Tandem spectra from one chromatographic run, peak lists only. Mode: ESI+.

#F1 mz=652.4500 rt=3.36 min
• 71.0501;9
• 89.0589;10
• 114.0607;22
• 115.0569;100
• 117.0949;6
• 133.0879;8
• 159.0830;16
• 202.1156;4
• 203.1131;9
• 347.9634;5
• 371.2433;5
• 405.9544;5
• 497.0623;6
• 528.9242;10
• 531.6188;5
• 553.8574;12
• 575.2336;6
• 613.4770;5

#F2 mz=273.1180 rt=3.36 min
• 141.9563;20
• 149.9120;24
• 149.9771;43
• 150.0217;18
• 174.1611;19
• 188.8998;54
• 188.9122;65
• 190.9964;30
• 193.0067;100
• 193.9119;34
• 193.9260;39
• 203.0362;18
• 206.9273;66
• 211.0119;20
• 234.0032;30
• 234.9133;48
• 235.0550;21
• 255.1743;44

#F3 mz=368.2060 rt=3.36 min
• 237.0150;10
• 241.0915;10
• 251.0393;11
• 251.0509;12
• 252.9527;10
• 280.9753;25
• 294.0010;16
• 298.0012;13
• 326.3543;13
• 326.9700;15
• 327.0562;10
• 327.0831;100
• 327.9697;17
• 328.0793;26
• 328.0957;13
• 328.9373;17
• 342.0323;13
• 354.1312;11

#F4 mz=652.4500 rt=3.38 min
• 73.0295;13
• 89.0603;100
• 115.0469;25
• 115.0559;52
• 133.0845;71
• 159.0839;15
• 177.1134;18
• 407.8796;20
• 462.9418;13
• 482.1505;16
• 503.3300;22
• 511.6042;14
• 514.8018;14
• 551.3840;17
• 561.4705;16
• 591.3607;24
• 592.1439;29
• 636.3857;14

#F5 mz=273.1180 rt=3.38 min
• 131.9055;18
• 149.0189;19
• 163.0037;20
• 171.9194;20
• 172.9427;26
• 188.9010;33
• 188.9120;82
• 190.9406;18
• 193.0024;31
• 193.0122;100
• 206.9171;26
• 211.0165;27
• 214.9216;24
• 225.8585;30
• 234.0103;19
• 234.0370;23
• 234.9117;46
• 235.0445;29

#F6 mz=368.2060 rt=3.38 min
• 247.1219;16
• 267.0071;19
• 280.8910;31
• 280.9814;21
• 281.9827;16
• 282.1391;18
• 284.0582;15
• 284.9185;24
• 284.9990;24
• 285.1601;38
• 287.0834;32
• 298.0003;20
• 325.1193;20
• 327.0778;100
• 327.1689;30
• 327.3441;32
• 328.0841;17
• 328.8942;21

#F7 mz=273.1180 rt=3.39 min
• 131.0230;17
• 148.9106;18
• 149.0168;49
• 155.0341;15
• 165.9147;21
• 175.1510;34
• 186.9113;15
• 188.9073;45
• 190.9384;17
• 193.0106;100
• 193.9036;53
• 193.9238;18
• 206.9143;33
• 211.0125;26
• 212.9606;16
• 215.0259;17
• 215.0499;20
• 234.9132;52

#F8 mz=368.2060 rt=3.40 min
• 123.1169;9
• 171.9517;8
• 183.0619;10
• 188.0084;13
• 244.0333;11
• 260.9549;27
• 264.8337;9
• 268.0806;10
• 280.9655;11
• 280.9798;15
• 283.1548;8
• 285.1650;12
• 318.1451;9
• 327.0788;100
• 327.3514;9
• 328.0753;13
• 351.0862;9
• 355.0662;17

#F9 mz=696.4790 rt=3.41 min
• 71.0487;12
• 87.0444;10
• 113.0596;7
• 114.0592;32
• 115.0573;100
• 116.0616;8
• 133.0841;12
• 146.0938;8
• 159.0824;24
• 160.0855;17
• 418.2397;7
• 475.0734;8
• 476.0338;6
• 480.8409;10
• 552.7136;10
• 579.1942;9
• 580.6619;7
• 659.1248;12

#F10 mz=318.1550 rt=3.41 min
• 90.0589;30
• 118.0871;40
• 133.0892;65
• 161.9155;40
• 165.9165;39
• 173.8745;30
• 188.9024;34
• 202.9281;47
• 211.0624;100
• 216.9410;32
• 233.8926;49
• 233.9201;38
• 234.9188;37
• 235.0536;40
• 251.9096;52
• 279.0963;40
• 281.0455;42
• 281.0597;66

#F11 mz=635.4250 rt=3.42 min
• 73.0308;21
• 87.0429;44
• 89.0582;26
• 89.0670;19
• 103.0374;100
• 103.0742;15
• 121.0909;31
• 131.0678;18
• 133.0851;15
• 133.0941;18
• 147.0614;18
• 177.1192;19
• 191.0798;36
• 414.9090;16
• 481.9016;16
• 503.0652;32
• 518.7668;33
• 519.1794;21

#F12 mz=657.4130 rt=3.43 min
• 89.0594;47
• 171.0219;32
• 177.1095;32
• 226.0833;39
• 232.1192;66
• 380.6754;38
• 427.9340;31
• 433.3617;27
• 468.9749;39
• 503.0051;44
• 527.4195;35
• 527.9157;27
• 538.3127;34
• 557.7658;100
• 572.8001;71
• 581.2980;37
• 594.0304;37
• 631.6511;43

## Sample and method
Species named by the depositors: Lecanicillium psalliotae
Instrument: Xevo TQ MS
Study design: Pure cultures of the hyperparasitic fungus Lecanicillium psalliotae were grown on different solid substrates (oats, brown rice, white rice, coffee) to compare their metabolite profiles. Runs include blanks and a pooled QC.
Strain: H35
Data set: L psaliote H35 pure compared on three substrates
